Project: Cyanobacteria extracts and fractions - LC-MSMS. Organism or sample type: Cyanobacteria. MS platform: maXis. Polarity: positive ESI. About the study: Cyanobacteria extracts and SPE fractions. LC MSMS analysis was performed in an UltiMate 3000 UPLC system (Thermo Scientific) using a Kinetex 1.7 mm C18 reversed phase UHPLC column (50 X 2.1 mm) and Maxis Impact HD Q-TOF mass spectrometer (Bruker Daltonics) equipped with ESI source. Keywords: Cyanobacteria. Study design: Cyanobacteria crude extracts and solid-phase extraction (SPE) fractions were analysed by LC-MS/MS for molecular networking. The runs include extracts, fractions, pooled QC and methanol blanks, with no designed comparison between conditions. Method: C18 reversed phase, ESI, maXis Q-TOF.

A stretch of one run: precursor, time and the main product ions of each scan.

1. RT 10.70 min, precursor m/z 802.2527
m/z: 104.075,142.914,158.940,226.933,237.062,238.067,239.073,311.089,312.090,359.008,385.119,436.205,481.237,542.119,732.473,733.492,800.614,802.246
height: 0.05,0.05,0.08,0.09,1.00,0.18,0.09,0.08,0.06,0.06,0.06,0.05,0.05,0.06,0.08,0.10,0.54,0.06

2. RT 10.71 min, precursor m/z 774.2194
m/z: 149.019,163.038,167.033,237.062,238.063,239.068,281.037,299.049,300.050,311.086,341.008,355.062,359.020,360.019,415.029,429.084,430.083,503.105
height: 0.06,0.08,0.07,1.00,0.21,0.10,0.13,0.29,0.11,0.07,0.06,0.15,0.15,0.06,0.11,0.12,0.06,0.09

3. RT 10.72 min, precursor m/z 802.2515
m/z: 104.076,226.934,237.063,238.062,239.059,299.051,311.082,664.454,732.490,733.497,799.144,799.500,800.606
height: 0.07,0.08,1.00,0.18,0.05,0.05,0.04,0.05,0.07,0.04,0.06,0.04,0.26

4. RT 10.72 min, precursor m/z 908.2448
m/z: 223.045,225.028,281.036,284.996,297.070,299.050,341.006,355.060,356.061,357.060,359.020,371.092,372.093,373.086,429.083,430.084,431.079,445.116
height: 0.31,0.09,0.12,0.14,0.12,0.36,0.10,1.00,0.32,0.21,0.30,0.48,0.17,0.09,0.32,0.14,0.08,0.16

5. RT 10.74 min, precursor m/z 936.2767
m/z: 223.045,237.064,284.998,299.050,355.061,356.062,359.021,371.093,372.096,429.083,430.082,431.081,445.116,467.099,491.061,933.169,934.177,936.277
height: 0.21,0.32,0.16,0.38,1.00,0.29,0.31,0.38,0.15,0.27,0.21,0.18,0.14,0.18,0.22,0.19,0.13,0.25

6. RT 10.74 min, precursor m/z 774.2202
m/z: 149.019,163.036,181.049,225.026,237.062,238.063,239.070,281.038,299.049,300.049,311.088,341.007,355.060,359.019,415.032,429.082,503.103,504.101
height: 0.06,0.06,0.11,0.06,1.00,0.23,0.12,0.10,0.35,0.11,0.07,0.06,0.21,0.18,0.11,0.13,0.10,0.06

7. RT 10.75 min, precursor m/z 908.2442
m/z: 223.046,281.038,284.998,297.070,299.050,300.048,341.008,355.061,356.062,357.059,359.020,360.019,371.093,372.093,373.088,429.083,430.085,445.114
height: 0.29,0.10,0.13,0.13,0.38,0.09,0.10,1.00,0.32,0.17,0.29,0.09,0.42,0.15,0.10,0.30,0.13,0.13

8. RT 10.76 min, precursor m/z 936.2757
m/z: 237.061,239.077,284.996,299.050,300.047,341.007,355.060,356.061,357.060,359.019,371.094,372.094,429.083,445.113,467.098,491.061,934.174,936.274
height: 0.34,0.19,0.14,0.32,0.12,0.13,1.00,0.33,0.14,0.37,0.45,0.14,0.35,0.19,0.16,0.22,0.13,0.19

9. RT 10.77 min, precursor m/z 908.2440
m/z: 223.046,281.037,284.996,297.069,299.049,300.049,341.007,355.060,356.061,357.057,359.019,360.021,371.092,372.093,373.085,429.083,430.084,445.115
height: 0.27,0.12,0.13,0.12,0.35,0.10,0.08,1.00,0.32,0.17,0.28,0.10,0.46,0.15,0.10,0.27,0.12,0.15

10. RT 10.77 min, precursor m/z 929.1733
m/z: 149.021,190.053,225.032,226.934,299.050,355.061,356.062,359.011,373.070,429.078,430.086,431.081,467.094,925.316,926.254,926.310,927.267,929.175
height: 0.04,0.03,0.04,0.04,0.09,0.14,0.05,0.04,0.03,0.04,0.06,0.04,0.07,0.05,0.04,0.07,0.21,1.00

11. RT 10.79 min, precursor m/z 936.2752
m/z: 223.044,237.062,281.036,299.048,355.060,356.061,357.057,359.020,371.092,372.093,373.081,429.082,430.085,445.115,467.094,491.057,933.174,936.270
height: 0.12,0.33,0.13,0.32,1.00,0.38,0.14,0.32,0.35,0.14,0.12,0.37,0.14,0.21,0.20,0.24,0.17,0.12

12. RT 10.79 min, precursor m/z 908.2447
m/z: 223.045,281.037,284.996,297.070,299.049,300.050,341.007,355.060,356.062,357.059,359.019,360.019,371.092,372.093,373.086,429.082,430.084,445.114
height: 0.23,0.10,0.14,0.12,0.38,0.09,0.09,1.00,0.33,0.21,0.28,0.10,0.39,0.13,0.09,0.26,0.09,0.15
